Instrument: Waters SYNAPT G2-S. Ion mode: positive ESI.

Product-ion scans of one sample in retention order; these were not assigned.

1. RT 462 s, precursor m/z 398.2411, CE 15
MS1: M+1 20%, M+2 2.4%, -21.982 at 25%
398.241:999

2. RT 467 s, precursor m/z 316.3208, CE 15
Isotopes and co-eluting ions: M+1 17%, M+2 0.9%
231.140:999; 250.047:999; 158.095:940; 185.129:823; 181.104:735
301.171:735; 119.074:705; 165.028:705; 171.093:676; 140.981:646
143.087:558; 198.078:529; 262.167:529; 261.142:500; 129.070:441
200.107:441; 145.979:411

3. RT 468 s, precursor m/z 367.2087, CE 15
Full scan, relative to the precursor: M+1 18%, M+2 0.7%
201.091:999; 186.917:966; 323.830:966; 224.159:932; 286.000:866
287.805:799; 237.129:764; 166.913:733; 251.100:733; 255.121:666
117.072:658; 335.200:633; 175.061:623; 184.894:599; 112.020:566
253.078:533; 187.080:500; 257.925:500

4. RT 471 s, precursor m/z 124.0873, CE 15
107.895:999; 119.892:500; 102.775:375

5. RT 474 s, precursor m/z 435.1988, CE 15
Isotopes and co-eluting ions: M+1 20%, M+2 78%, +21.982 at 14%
159.119:999; 273.204:806; 422.136:736; 432.888:719; 418.345:579
254.997:561; 263.163:508; 233.815:491; 355.818:473; 338.831:456
228.202:403; 163.006:386; 375.817:386; 426.112:386; 385.137:368
117.844:362; 384.305:350; 279.172:350; 259.167:333; 325.137:333
391.187:333; 403.098:333; 249.046:315; 367.187:315; 247.802:298
324.658:298; 132.054:294; 278.166:280

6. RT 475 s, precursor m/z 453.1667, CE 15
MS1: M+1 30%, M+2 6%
280.047:999; 329.653:924; 399.889:924; 391.205:874; 215.018:849
244.895:849; 298.276:799; 333.210:749; 119.121:594; 140.070:574
291.181:574; 313.093:574; 379.790:574; 109.101:524; 249.164:524
339.228:524; 390.423:524; 224.965:474; 167.958:400; 202.031:400
342.930:400; 373.175:400; 414.008:400; 107.857:375; 212.041:375
239.023:375; 407.196:375; 132.080:350

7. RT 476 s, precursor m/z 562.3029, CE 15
188.111:999; 539.975:833; 410.049:708; 453.162:666; 371.897:603
398.969:541; 521.255:541; 429.217:500; 518.179:479; 444.205:437
369.071:395; 266.871:375; 307.111:375; 507.311:375; 462.923:333
547.362:333; 282.897:312; 437.240:312; 509.201:312

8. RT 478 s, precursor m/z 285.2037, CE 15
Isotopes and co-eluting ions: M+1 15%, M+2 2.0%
285.207:999; 254.148:378; 260.745:351; 263.904:351; 125.952:297
201.980:252; 190.230:243; 201.795:243; 212.132:243; 281.228:243
217.891:234; 250.938:234; 135.020:225; 158.204:225; 237.995:225
211.954:198; 235.747:198; 144.915:189; 178.785:189; 255.787:189
256.039:189; 168.814:180; 185.893:180; 260.280:180; 134.857:171
200.241:171; 270.767:171; 273.938:171

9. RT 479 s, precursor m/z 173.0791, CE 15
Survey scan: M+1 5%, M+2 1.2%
130.068:999; 128.066:690; 132.172:381; 144.080:361; 105.071:360
106.075:286; 142.076:272; 117.071:254

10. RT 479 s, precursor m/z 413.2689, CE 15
235.208:999; 171.010:906; 262.185:813; 177.166:767; 402.270:651
139.113:627; 156.890:604; 332.652:604; 245.820:534; 185.012:488
317.873:465; 140.896:441; 196.112:441; 278.828:441; 296.196:441
153.020:395; 309.151:395; 277.823:372; 406.419:372; 136.113:366
149.977:349; 185.135:349; 217.119:325; 372.164:325

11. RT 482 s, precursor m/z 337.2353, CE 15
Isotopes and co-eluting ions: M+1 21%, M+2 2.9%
337.235:999; 311.699:175; 216.152:159; 276.016:115; 120.078:106
207.911:100; 217.021:100; 236.826:100; 167.075:97; 178.787:87
127.041:81; 145.031:81; 301.933:81; 304.883:81; 130.929:78
150.979:78; 195.954:78; 308.136:78; 290.990:75; 295.929:75
313.920:75; 153.040:75; 140.923:72; 149.081:72; 254.837:72
284.246:72; 294.247:72; 130.105:69

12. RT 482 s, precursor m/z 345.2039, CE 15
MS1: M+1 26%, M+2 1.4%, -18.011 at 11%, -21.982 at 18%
217.156:999; 215.168:859; 285.156:759; 198.974:699; 131.081:678
257.306:659; 304.753:619; 175.139:599; 228.150:599; 244.109:579
345.205:579; 215.106:500; 319.828:500; 314.274:460; 267.112:420
328.202:420; 199.067:400; 232.284:380; 249.042:360; 271.167:360
300.372:340; 149.017:320; 214.029:320; 213.887:300; 245.115:300
307.184:300; 229.155:280; 298.943:280

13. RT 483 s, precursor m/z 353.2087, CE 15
227.075:999; 143.077:663; 252.310:577; 255.231:576; 127.937:533
131.001:443; 169.986:422; 255.148:400; 196.007:355; 297.071:355

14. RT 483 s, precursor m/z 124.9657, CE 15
108.072:999

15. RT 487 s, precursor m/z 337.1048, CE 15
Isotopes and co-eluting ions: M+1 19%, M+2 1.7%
245.079:999; 136.066:922; 165.126:749; 168.863:711; 320.171:692
195.119:672; 319.071:653; 296.293:596; 110.116:577; 266.177:557
112.963:538; 269.259:403; 324.668:403; 173.131:384; 194.153:365
221.115:365; 251.056:365; 263.065:307; 275.830:307; 308.174:288
312.797:269

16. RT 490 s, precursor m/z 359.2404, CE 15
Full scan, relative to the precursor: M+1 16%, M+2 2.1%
359.241:999; 171.067:8; 299.167:8; 315.903:8; 301.265:8
157.867:7; 109.890:7; 164.959:7; 206.814:7; 232.923:7
292.205:6; 311.660:6; 335.373:6; 209.818:6; 272.263:6
178.186:6; 235.768:6; 118.160:5; 348.012:5; 241.212:5
192.119:5

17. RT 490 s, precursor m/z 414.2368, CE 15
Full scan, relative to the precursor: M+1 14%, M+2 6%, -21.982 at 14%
414.235:999; 396.222:186; 397.227:129; 335.212:67; 299.764:65
397.235:55; 399.236:54; 287.831:53; 397.193:53; 233.014:49
184.894:45; 328.667:44; 377.866:40; 225.001:39; 268.844:35
327.684:30; 395.291:30; 396.236:30; 290.823:26; 329.174:26
388.945:26; 150.056:25

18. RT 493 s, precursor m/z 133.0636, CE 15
103.019:999; 107.133:533; 119.018:511; 113.903:422; 107.064:355
108.110:333; 120.062:333; 126.959:333

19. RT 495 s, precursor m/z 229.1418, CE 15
188.123:999; 174.124:460; 200.073:460; 158.102:441; 189.138:396
114.091:349; 160.054:301; 132.907:254; 185.101:238

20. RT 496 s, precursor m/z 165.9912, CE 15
126.046:999; 152.604:999; 150.044:761

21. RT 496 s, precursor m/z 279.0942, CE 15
201.046:999; 262.039:976; 181.079:860; 214.091:719; 183.038:651
123.082:558; 225.092:558; 253.092:511; 202.051:465; 173.051:461
144.929:441; 184.887:441; 171.036:368; 212.086:349

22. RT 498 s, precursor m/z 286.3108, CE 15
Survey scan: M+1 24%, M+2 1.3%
240.276:999; 286.311:935; 250.138:741; 219.041:677; 281.830:677
154.946:644; 184.890:644; 183.930:612; 199.130:580; 146.098:515
163.073:515; 170.997:483; 176.856:483

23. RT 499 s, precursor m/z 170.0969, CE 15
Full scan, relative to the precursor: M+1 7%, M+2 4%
170.099:999; 132.057:305; 120.944:231; 142.893:147

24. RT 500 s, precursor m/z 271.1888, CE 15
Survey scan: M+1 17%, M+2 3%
161.117:999; 215.124:862; 212.164:767; 230.144:767; 220.994:718

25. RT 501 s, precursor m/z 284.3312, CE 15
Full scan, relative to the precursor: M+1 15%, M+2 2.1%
284.329:999; 140.930:888; 244.895:580; 179.041:533; 132.071:521
141.113:497; 128.098:462; 157.899:449; 261.247:438; 200.125:402
202.240:402; 239.909:402; 175.865:391; 172.961:367; 136.976:355
227.852:343; 268.221:343; 225.075:331; 150.979:308; 164.089:308
210.252:308; 221.028:308; 257.237:308; 258.833:308; 263.158:307
172.853:296; 239.883:296; 254.158:296

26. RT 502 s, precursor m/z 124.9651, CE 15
103.818:999

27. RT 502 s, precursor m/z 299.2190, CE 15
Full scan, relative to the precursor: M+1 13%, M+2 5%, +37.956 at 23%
287.942:999; 107.088:814; 143.085:592; 155.064:555; 295.676:555
145.103:481; 179.894:481; 211.897:481; 121.102:370; 199.091:333
139.865:314; 208.213:296; 217.057:296; 282.047:278; 115.055:259

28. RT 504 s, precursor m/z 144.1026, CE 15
144.101:999; 144.107:479; 107.057:333

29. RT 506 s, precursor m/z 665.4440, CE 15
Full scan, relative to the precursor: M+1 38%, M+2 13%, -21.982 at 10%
665.444:999; 238.094:10; 106.062:8; 187.138:8; 384.330:8
116.102:7; 638.447:7; 235.158:7; 414.013:7; 518.432:6
299.756:6; 396.324:6; 573.626:6; 242.885:6; 492.922:6
569.624:6; 335.296:6; 541.433:6; 164.918:6; 317.300:6
343.838:6; 412.845:6; 466.369:6; 480.903:6; 228.908:5
250.784:5; 329.391:5; 427.765:5

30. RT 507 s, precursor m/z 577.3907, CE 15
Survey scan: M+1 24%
577.390:999; 512.671:12; 515.466:9; 238.910:7; 509.717:7
125.040:7; 413.947:7; 507.959:6; 482.715:6; 287.819:6
532.638:6; 500.770:6; 373.183:5; 408.014:5

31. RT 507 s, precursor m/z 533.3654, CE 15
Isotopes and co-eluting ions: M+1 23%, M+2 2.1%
533.365:999; 490.349:8; 469.531:6; 449.538:5; 200.864:5

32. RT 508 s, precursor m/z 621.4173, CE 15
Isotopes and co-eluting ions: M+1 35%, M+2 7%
621.419:999; 355.241:11

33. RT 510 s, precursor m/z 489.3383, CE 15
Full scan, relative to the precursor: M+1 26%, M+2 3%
489.338:999; 369.930:10; 296.341:7; 300.042:7; 346.709:7
469.247:7; 183.812:7; 270.249:7; 151.904:6; 298.199:6
400.956:6; 477.832:6; 423.697:6; 354.302:6; 379.278:6
154.085:5; 174.056:5; 396.682:5; 433.244:5; 215.207:5
447.037:5; 175.846:5; 173.011:5; 380.427:5

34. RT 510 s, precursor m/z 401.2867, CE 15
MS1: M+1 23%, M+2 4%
401.287:999; 297.298:149; 388.150:26; 298.299:24; 214.063:19
283.261:18; 218.864:17; 296.296:16; 177.013:14; 333.338:13
356.655:13; 100.971:13; 141.156:11; 297.743:11; 353.418:11
367.325:11; 391.818:10; 214.795:9; 230.108:9; 348.926:9
351.171:9; 386.352:9; 154.060:8; 331.274:8; 297.827:8
323.758:8; 343.262:7; 246.837:7

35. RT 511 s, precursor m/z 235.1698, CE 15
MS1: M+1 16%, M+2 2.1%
105.071:999; 179.104:802; 120.081:735; 168.053:588; 158.991:529
107.087:441; 194.071:441; 123.079:411; 124.089:411; 136.893:411
138.890:411; 161.149:411; 179.108:363

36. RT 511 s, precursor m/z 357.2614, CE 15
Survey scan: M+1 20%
357.261:999; 316.758:25; 216.793:22; 213.804:18; 298.159:17
338.338:14

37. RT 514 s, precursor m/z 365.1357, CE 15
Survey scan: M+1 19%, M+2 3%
365.134:999; 180.965:513; 100.090:440; 116.051:440; 229.030:342
147.081:334; 290.735:334; 276.225:309; 127.111:293; 160.933:293
251.925:293; 285.351:293; 286.144:285; 259.129:269; 316.350:269
175.972:260; 103.084:252; 133.927:252; 188.885:244; 257.941:244
273.141:244; 350.890:236; 204.868:228; 212.228:228; 301.989:228
330.022:228; 350.959:228; 179.947:220

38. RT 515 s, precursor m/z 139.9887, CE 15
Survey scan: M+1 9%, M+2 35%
110.085:999; 103.941:924; 112.319:724; 100.958:649; 105.276:649

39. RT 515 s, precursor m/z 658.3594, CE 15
658.361:999; 627.602:721; 519.373:531; 220.013:476; 563.056:408
603.791:408; 590.273:395; 252.885:381; 486.577:381; 591.194:381
598.203:381; 616.546:367; 375.132:354; 405.841:354; 466.365:354
184.891:327; 516.329:327; 128.948:313; 476.133:313; 480.972:313
433.445:272; 443.948:272; 568.433:272; 491.492:259; 574.773:259
617.921:259; 654.888:259; 573.082:245

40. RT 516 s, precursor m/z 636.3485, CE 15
636.344:999; 337.110:257; 490.380:235; 419.186:219; 103.139:213
496.856:191; 559.296:191; 552.299:158; 174.007:137; 235.050:131
479.779:126; 144.046:120; 598.214:120; 598.295:120; 520.205:115
580.253:115; 597.930:109; 614.348:109; 276.080:104; 278.037:104
320.788:104; 338.887:104; 420.216:104; 422.733:104; 533.339:104
463.810:98; 535.242:98; 582.939:98

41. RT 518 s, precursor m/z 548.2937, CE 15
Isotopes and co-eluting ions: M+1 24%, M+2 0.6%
548.296:999; 202.071:169; 241.096:149; 465.511:141; 327.734:136
351.343:133; 461.235:133; 418.053:128; 515.375:126; 239.213:121
246.220:118; 270.261:113; 234.087:110; 453.111:110; 260.806:108
311.383:108; 421.088:105; 429.265:105; 500.658:105; 536.681:105
134.104:103; 199.026:103; 110.985:100; 393.771:100; 465.530:100
377.424:95; 486.663:95; 213.877:95

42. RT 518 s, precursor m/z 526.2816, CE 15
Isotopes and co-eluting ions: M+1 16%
526.279:999; 403.232:104; 175.097:85; 200.864:85; 303.327:81
142.061:79; 255.171:79; 227.964:75; 386.760:73; 393.970:73
109.101:71; 162.989:67; 126.874:63; 436.222:63; 127.038:61
371.395:59; 186.086:57; 364.371:57; 466.884:57; 466.237:51
494.809:51; 495.021:51; 406.727:49; 325.137:47; 359.198:47
522.465:47; 523.276:47; 230.917:45

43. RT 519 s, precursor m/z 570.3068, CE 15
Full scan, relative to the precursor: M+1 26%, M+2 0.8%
291.830:999; 477.001:683; 452.530:614; 276.319:561; 384.651:561
570.301:508; 140.071:491; 312.144:491; 422.251:491; 372.668:473
530.620:456; 352.224:403; 201.860:400; 336.790:386; 135.006:350
434.054:350; 360.158:333; 561.402:333; 113.035:331; 490.777:298
338.093:280; 367.174:280; 529.682:280; 109.039:263; 128.957:263
323.129:263; 283.260:245; 398.764:245

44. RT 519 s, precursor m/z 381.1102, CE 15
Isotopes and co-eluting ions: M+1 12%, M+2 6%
296.298:999; 146.976:891; 348.837:891; 377.978:837; 194.190:725
353.994:675; 201.106:567; 254.867:513; 328.785:513; 283.155:486
268.116:459; 337.906:459; 245.113:432; 215.039:405; 253.111:405
199.083:378

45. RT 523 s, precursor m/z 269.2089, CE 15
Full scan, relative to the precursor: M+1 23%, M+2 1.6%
125.061:999; 187.153:842; 143.072:385; 208.115:372; 190.096:313

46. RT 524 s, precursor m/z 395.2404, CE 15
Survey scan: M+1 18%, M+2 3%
349.239:999; 303.224:699; 350.234:679; 166.084:559; 193.169:519
395.239:519; 214.162:440; 151.112:400; 206.946:360; 217.047:360
240.842:360; 178.916:320; 193.991:320; 235.148:300; 271.286:300
357.145:280

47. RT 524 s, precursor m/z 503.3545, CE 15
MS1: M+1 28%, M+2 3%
503.355:999; 223.136:117; 420.245:107; 152.986:90; 469.750:90
316.128:87; 328.875:77; 486.587:70; 378.326:67; 164.920:66
121.033:64; 239.815:57; 350.193:57; 399.288:57; 156.988:54
344.811:50

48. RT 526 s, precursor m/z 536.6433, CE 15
536.644:999; 294.120:123; 435.947:121; 451.025:117; 293.053:112
220.773:110; 119.022:108; 357.905:95; 527.815:95; 533.337:95
248.982:92; 369.147:90; 419.223:90; 117.971:88; 342.768:88
451.833:88; 517.299:88; 409.141:86; 269.780:84; 329.673:84
478.538:84; 512.379:81; 178.110:79; 267.985:79; 296.944:77
307.799:77; 458.931:77; 525.068:77

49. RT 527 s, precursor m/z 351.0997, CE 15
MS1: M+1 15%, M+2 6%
105.073:999; 121.106:902; 187.121:645; 266.865:645; 284.787:612
254.237:548; 185.117:541; 158.111:483; 214.242:483; 238.065:483
146.050:451

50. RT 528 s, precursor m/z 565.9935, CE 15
386.180:999; 530.785:977; 455.143:866; 439.685:843; 263.141:777
315.839:710; 374.726:666; 280.001:644; 424.787:599; 547.324:599
281.906:577; 340.890:533; 407.194:511; 511.479:511; 486.751:466
501.445:466; 528.613:466; 385.166:444; 389.226:444; 466.138:444
219.081:422; 326.826:422; 144.001:400; 240.918:400; 354.174:400
392.942:400; 484.246:377; 347.167:355

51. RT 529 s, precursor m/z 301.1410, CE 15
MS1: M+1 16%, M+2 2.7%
114.908:999; 214.960:978; 301.143:916; 144.063:872; 108.845:723
139.848:723; 178.209:723; 167.821:701; 184.888:701; 255.092:701
208.838:659; 216.980:659; 109.859:638; 143.087:638; 178.992:638
264.863:638; 293.955:638; 272.028:617; 293.737:617; 194.166:595
278.100:595; 192.236:553; 210.043:553; 215.853:553; 217.106:553
132.853:531; 152.074:510; 170.896:510
